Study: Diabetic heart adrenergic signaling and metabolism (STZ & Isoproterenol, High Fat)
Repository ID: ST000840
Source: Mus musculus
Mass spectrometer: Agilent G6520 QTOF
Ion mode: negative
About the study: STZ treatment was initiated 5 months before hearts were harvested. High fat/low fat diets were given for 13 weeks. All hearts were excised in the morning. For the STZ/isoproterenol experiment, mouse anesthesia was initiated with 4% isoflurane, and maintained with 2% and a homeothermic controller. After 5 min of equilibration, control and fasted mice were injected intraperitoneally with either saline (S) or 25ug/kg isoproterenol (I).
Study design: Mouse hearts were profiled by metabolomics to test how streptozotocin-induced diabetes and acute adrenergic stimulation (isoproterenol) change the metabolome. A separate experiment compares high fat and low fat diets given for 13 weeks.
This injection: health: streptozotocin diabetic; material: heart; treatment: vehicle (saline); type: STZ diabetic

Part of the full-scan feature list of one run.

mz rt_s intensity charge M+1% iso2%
160.833 621 8.4e2 - - -
257.911 621 8.3e2 - - -
247.105 622 2.1e3 - - -
818.542 622 1.9e3 - - -
502.613 622 1.9e3 - - -
959.942 622 1.7e3 - - -
312.891 622 1.5e3 - - -
765.530 622 1.3e3 - - -
217.019 622 1.0e3 - - -
386.699 622 1.0e3 - - -
135.884 622 9.8e2 - - -
441.115 623 4.3e3 1 33 -
272.781 623 2.2e3 - - -
328.741 623 2.1e3 - - -
442.658 623 2.0e3 - - -
136.884 623 1.8e3 - - -
560.570 623 1.6e3 - - -
504.610 623 1.5e3 - - -
274.039 623 1.3e3 - - -
649.435 623 1.3e3 1 40 46
131.070 623 1.2e3 - - -
96.915 623 1.1e3 - - -
314.895 623 9.0e2 - - -
152.874 624 4.5e3 - - -
258.907 624 3.7e3 - - -
336.077 624 2.5e3 1 28 -
326.745 624 2.2e3 - - -
208.923 624 2.0e3 - - -
208.834 624 1.3e3 - - -
562.567 624 1.2e3 - - -
324.747 624 1.1e3 - - -
384.701 624 1.0e3 - - -
174.072 624 9.4e2 - - -
847.467 624 9.0e2 - - -
314.890 624 9.0e2 - - -
212.828 624 8.4e2 - - -
215.022 625 2.4e3 - - -
245.102 625 2.0e3 - - -
202.097 625 1.9e3 - - -
146.054 625 1.8e3 - - -
444.655 625 1.7e3 - - -
304.081 625 1.6e3 - - -
196.019 625 1.3e3 - - -
225.077 625 1.3e3 - - -
822.436 625 1.2e3 - - -
232.912 625 1.2e3 - - -
198.946 625 1.2e3 - - -
160.052 625 1.2e3 - - -
558.571 625 1.1e3 - - -
330.905 625 9.8e2 - - -
1044.403 625 9.5e2 - - -
847.480 625 8.4e2 - - -
871.531 626 4.1e3 - - -
217.106 626 2.2e3 - - -
210.831 626 1.8e3 - - -
195.033 626 1.8e3 - - -
254.023 626 1.7e3 - - -
172.948 626 1.7e3 - - -
395.085 626 1.6e3 - - -
821.446 626 1.4e3 - - -
345.075 626 1.1e3 - - -
231.122 626 1.1e3 - - -
283.055 627 3.5e3 - - -
469.082 627 1.5e3 - - -
253.034 627 1.1e3 - - -
270.964 628 4.0e3 - - -
1007.535 628 1.8e3 1 52 -
846.463 628 1.2e3 - - -
269.965 628 1.2e3 - - -
288.973 628 1.0e3 - - -
270.961 629 4.1e3 - - -
248.826 629 1.1e3 - - -
256.838 630 3.2e3 - - -
258.835 630 3.0e3 - - -
316.792 630 1.2e3 - - -
260.832 630 1.2e3 - - -
314.796 630 1.1e3 - - -
890.512 630 9.0e2 - - -
362.801 631 1.1e3 - - -
503.155 631 9.2e2 - - -
404.789 631 8.3e2 - - -
118.965 631 8.3e2 - - -
125.004 631 8.3e2 - - -
198.881 632 3.0e3 - - -
304.842 632 2.5e3 - - -
167.033 632 2.0e3 - - -
164.967 632 1.4e3 - - -
327.217 632 9.6e2 - - -
231.057 632 9.0e2 - - -
296.830 632 8.5e2 - - -
468.760 632 8.5e2 - - -
176.034 633 2.3e3 - - -
294.889 633 2.3e3 - - -
248.882 633 2.2e3 - - -
200.879 633 2.0e3 - - -
344.834 633 1.4e3 - - -
182.913 633 1.3e3 - - -
458.808 633 9.6e2 - - -
204.903 633 9.5e2 - - -
412.799 633 9.1e2 - - -
354.841 633 9.0e2 - - -
228.919 634 3.0e3 - - -
410.803 634 1.5e3 - - -
400.851 634 1.1e3 - - -
346.828 634 9.9e2 - - -
180.916 635 3.1e3 - - -
238.873 635 2.5e3 - - -
352.847 635 2.0e3 - - -
450.798 635 9.9e2 - - -
206.984 635 9.8e2 - - -
392.839 635 9.4e2 - - -
216.960 636 3.0e3 - - -
240.870 636 1.8e3 - - -
162.950 636 1.5e3 - - -
236.013 636 1.2e3 - - -
334.884 636 1.1e3 - - -
232.989 636 1.0e3 - - -
286.877 637 2.4e3 - - -
306.840 637 1.6e3 - - -
407.264 637 1.3e3 - - -
144.960 637 1.3e3 - - -
87.003 638 4.4e3 - - -
168.998 638 9.5e2 - - -
288.877 638 8.4e2 - - -
150.989 639 3.6e3 - - -
208.949 639 2.1e3 - - -
166.942 639 1.6e3 - - -
172.013 639 1.4e3 - - -
306.989 639 1.3e3 - - -
346.832 639 9.8e2 - - -
298.826 639 8.8e2 - - -
214.035 640 3.4e3 - - -
244.989 640 2.0e3 - - -
190.983 640 1.9e3 - - -
256.949 640 1.2e3 - - -
874.491 640 1.0e3 - - -
72.987 640 9.8e2 - - -
268.072 640 9.5e2 - - -
127.042 640 9.3e2 - - -
168.954 641 3.0e3 - - -
214.944 641 1.2e3 - - -
859.478 641 1.0e3 - - -
396.061 641 9.9e2 - - -
313.036 642 2.0e3 - - -
271.993 642 9.4e2 - - -
397.057 643 1.9e3 - - -
364.796 643 1.2e3 - - -
168.995 643 1.1e3 - - -
170.953 643 9.9e2 - - -
182.043 643 9.3e2 - - -
143.043 644 2.0e3 - - -
130.042 644 1.5e3 - - -
280.967 644 9.5e2 - - -
926.489 644 8.8e2 - - -
103.033 645 4.1e3 - - -
288.971 645 9.4e2 - - -
383.098 646 2.7e3 - - -
135.036 646 9.1e2 - - -
819.569 648 9.4e2 - - -
279.054 649 3.3e3 - - -
286.048 649 3.0e3 - - -
217.040 649 2.9e3 - - -
280.220 649 1.5e3 - - -
137.027 650 3.0e3 - - -
190.036 650 2.6e3 - - -
400.850 650 8.8e2 - - -
773.489 650 8.5e2 - - -
247.035 650 8.5e2 - - -
405.124 650 8.3e2 - - -
174.008 651 3.8e3 - - -
286.878 651 1.8e3 - - -
302.041 651 1.6e3 - - -
441.104 651 1.1e3 - - -
288.873 651 1.0e3 - - -
410.801 651 9.0e2 - - -
258.070 652 2.2e3 - - -
469.082 652 1.4e3 - - -
74.020 652 1.3e3 - - -
99.002 652 1.2e3 - - -
302.116 653 9.3e2 - - -
198.949 653 9.2e2 - - -
344.835 653 8.9e2 - - -
116.027 654 1.5e3 - - -
878.559 654 1.5e3 - - -
126.009 654 1.5e3 - - -
160.052 655 3.0e3 - - -
144.021 655 1.9e3 - - -
420.083 655 1.3e3 - - -
204.957 655 1.3e3 - - -
419.081 655 1.1e3 - - -
315.110 656 3.5e3 - - -
164.968 656 1.1e3 - - -
459.182 657 1.8e3 - - -
558.340 657 1.7e3 - - -
320.011 657 1.6e3 - - -
373.110 657 1.2e3 - - -
138.009 657 1.0e3 - - -
678.254 657 8.6e2 - - -
865.548 657 8.5e2 - - -
298.029 658 4.4e3 - - -
225.081 658 3.2e3 - - -
262.054 658 2.7e3 - - -
334.005 658 2.3e3 - - -
300.024 658 2.3e3 - - -
679.250 658 1.6e3 1 38 -
355.987 658 1.5e3 - - -
609.120 658 1.1e3 - - -
357.982 658 9.0e2 - - -
239.102 659 3.5e3 - - -
304.051 659 2.4e3 - - -
336.001 659 2.0e3 - - -
1051.657 659 1.1e3 1 76 -
303.056 659 9.8e2 - - -
517.133 659 9.2e2 - - -
393.956 659 8.4e2 - - -
248.959 660 1.0e3 - - -
784.462 660 9.7e2 - - -
297.060 660 9.0e2 - - -
451.158 661 1.7e3 - - -
400.038 661 1.7e3 - - -
536.188 661 1.3e3 - - -
632.231 661 1.3e3 1 39 -
172.069 662 1.2e3 - - -
331.080 664 1.6e3 - - -
413.068 664 1.3e3 - - -
180.996 664 1.1e3 - - -
217.107 665 3.7e3 - - -
896.561 665 1.4e3 - - -
367.052 665 1.3e3 - - -
819.544 665 9.3e2 - - -
317.089 666 1.2e3 - - -
186.030 667 1.5e3 - - -
130.078 667 9.2e2 - - -
207.964 668 2.8e3 - - -
846.457 668 1.0e3 - - -
210.029 668 8.3e2 - - -
313.925 668 8.2e2 - - -
279.047 669 1.3e3 - - -
255.967 669 1.1e3 - - -
232.008 669 8.8e2 - - -
665.188 669 8.3e2 - - -
701.165 670 1.4e3 - - -
255.971 670 1.4e3 - - -
247.955 670 1.2e3 - - -
829.475 670 9.5e2 1 52 -
111.011 671 1.7e3 - - -
187.981 671 1.7e3 - - -
189.998 671 1.4e3 - - -
209.960 671 8.5e2 - - -
872.527 671 8.4e2 - - -
789.503 672 4.7e3 - - -
256.223 672 1.5e3 - - -
895.561 674 3.5e3 - - -
304.844 674 8.9e2 - - -
450.075 675 1.1e3 - - -
912.528 676 9.2e2 1 50 -
451.072 678 3.2e3 - - -
468.085 678 1.4e3 - - -
470.084 678 1.2e3 1 26 -
421.207 678 1.2e3 - - -
176.039 678 9.4e2 - - -
405.139 680 1.2e3 - - -
149.036 680 1.2e3 - - -
442.116 680 9.7e2 - - -
173.017 681 1.7e3 - - -
248.047 681 1.0e3 - - -
747.473 681 1.0e3 - - -
821.451 681 8.5e2 - - -
307.090 682 2.3e3 - - -
233.044 682 1.7e3 - - -
235.065 682 8.8e2 - - -
159.001 682 8.7e2 - - -
253.034 683 1.1e3 - - -
699.448 683 1.0e3 - - -
829.465 683 8.2e2 - - -
195.075 684 3.0e3 1 13 -
261.043 684 9.1e2 - - -
253.029 684 8.8e2 - - -
178.049 685 1.9e3 - - -
156.068 685 9.1e2 - - -
765.515 686 8.5e2 - - -
233.046 687 1.5e3 - - -
443.117 687 1.1e3 - - -
322.064 687 9.1e2 - - -
231.051 688 3.4e3 - - -
146.037 688 3.2e3 - - -
635.183 688 9.8e2 - - -
820.442 690 1.4e3 1 52 -
765.522 690 9.7e2 - - -
85.024 691 8.3e2 - - -
195.799 694 1.2e3 - - -
1112.948 694 9.0e2 - - -
147.057 695 3.0e3 - - -
204.076 696 3.1e3 - - -
203.059 696 1.1e3 - - -
262.859 696 8.7e2 - - -
180.920 697 1.2e3 - - -
231.056 698 1.8e3 - - -
247.030 698 1.8e3 - - -
136.883 698 1.0e3 - - -
154.937 699 1.6e3 - - -
443.112 699 1.1e3 - - -
832.545 699 1.1e3 - - -
325.016 699 8.7e2 - - -
249.026 699 8.6e2 - - -
519.089 700 1.0e3 - - -
197.796 702 1.3e3 - - -
196.889 703 8.6e2 - - -
199.062 703 8.3e2 - - -
283.043 705 1.7e3 - - -
790.512 705 1.4e3 - - -
110.065 707 1.2e3 - - -
189.076 708 2.2e3 - - -
208.973 708 1.3e3 - - -
325.019 708 1.0e3 - - -
228.961 708 8.3e2 - - -
285.031 709 8.4e2 - - -
172.996 711 4.0e3 - - -
262.862 711 1.2e3 - - -
180.933 711 8.8e2 - - -
188.969 712 1.9e3 - - -
282.237 712 1.1e3 - - -
180.937 713 9.2e2 - - -
172.947 715 2.3e3 - - -
820.453 715 8.5e2 - - -
272.816 718 9.2e2 - - -
204.902 719 3.8e3 - - -
214.857 720 1.3e3 - - -
156.981 721 1.8e3 - - -
280.830 721 1.2e3 - - -
262.859 723 1.3e3 - - -
273.141 723 9.9e2 - - -
270.821 723 8.3e2 - - -
179.044 724 1.6e3 - - -
212.862 724 8.5e2 - - -
336.793 725 1.1e3 - - -
156.900 725 8.5e2 - - -
263.041 727 8.7e2 - - -
216.089 728 1.1e3 - - -
836.410 728 8.8e2 - - -
335.063 728 8.3e2 - - -
209.057 729 1.2e3 - - -
765.524 729 9.1e2 - - -
888.514 729 8.8e2 - - -
176.974 729 8.7e2 - - -
209.055 730 1.3e3 - - -
233.034 730 1.3e3 - - -
188.892 730 9.3e2 - - -
208.949 730 8.3e2 - - -
380.072 731 1.4e3 - - -
117.009 731 9.5e2 - - -
381.067 732 4.1e3 1 20 -
278.043 732 1.7e3 - - -
327.217 732 8.6e2 - - -
368.735 733 8.9e2 - - -
225.081 734 2.7e3 - - -
358.786 734 1.1e3 - - -
248.961 734 1.0e3 - - -
241.047 735 2.4e3 - - -
230.830 735 1.1e3 - - -
310.780 738 1.4e3 - - -
991.916 738 8.6e2 - - -
421.208 739 8.7e2 - - -
176.039 739 8.3e2 - - -
216.087 740 1.8e3 - - -
180.941 741 9.7e2 - - -
765.516 741 8.2e2 - - -
154.934 742 2.0e3 - - -
192.948 742 8.5e2 - - -
288.791 742 8.4e2 - - -
378.089 743 1.4e3 - - -
437.055 743 8.6e2 - - -
238.847 744 1.5e3 - - -
487.265 744 8.7e2 - - -
247.030 745 1.5e3 - - -
205.068 745 1.0e3 - - -
196.904 745 9.7e2 - - -
230.902 746 9.8e2 - - -
354.763 746 8.5e2 - - -
108.894 747 3.9e3 - - -
203.046 747 9.2e2 - - -
487.261 749 1.4e3 - - -
359.975 750 3.8e3 1 15 48
324.000 750 3.6e3 - - -
308.028 750 1.8e3 - - -
215.022 750 9.8e2 - - -
359.978 751 3.1e3 1 19 59
233.972 751 1.9e3 - - -
203.962 751 1.7e3 - - -
344.005 751 1.4e3 - - -
503.252 751 1.1e3 - - -
345.999 751 8.8e2 - - -
187.990 752 1.7e3 - - -
219.018 752 1.4e3 - - -
384.018 752 1.2e3 - - -
325.009 752 9.9e2 - - -
254.864 752 8.6e2 - - -
174.046 752 8.3e2 - - -
470.236 753 1.0e3 - - -
790.523 754 1.3e3 - - -
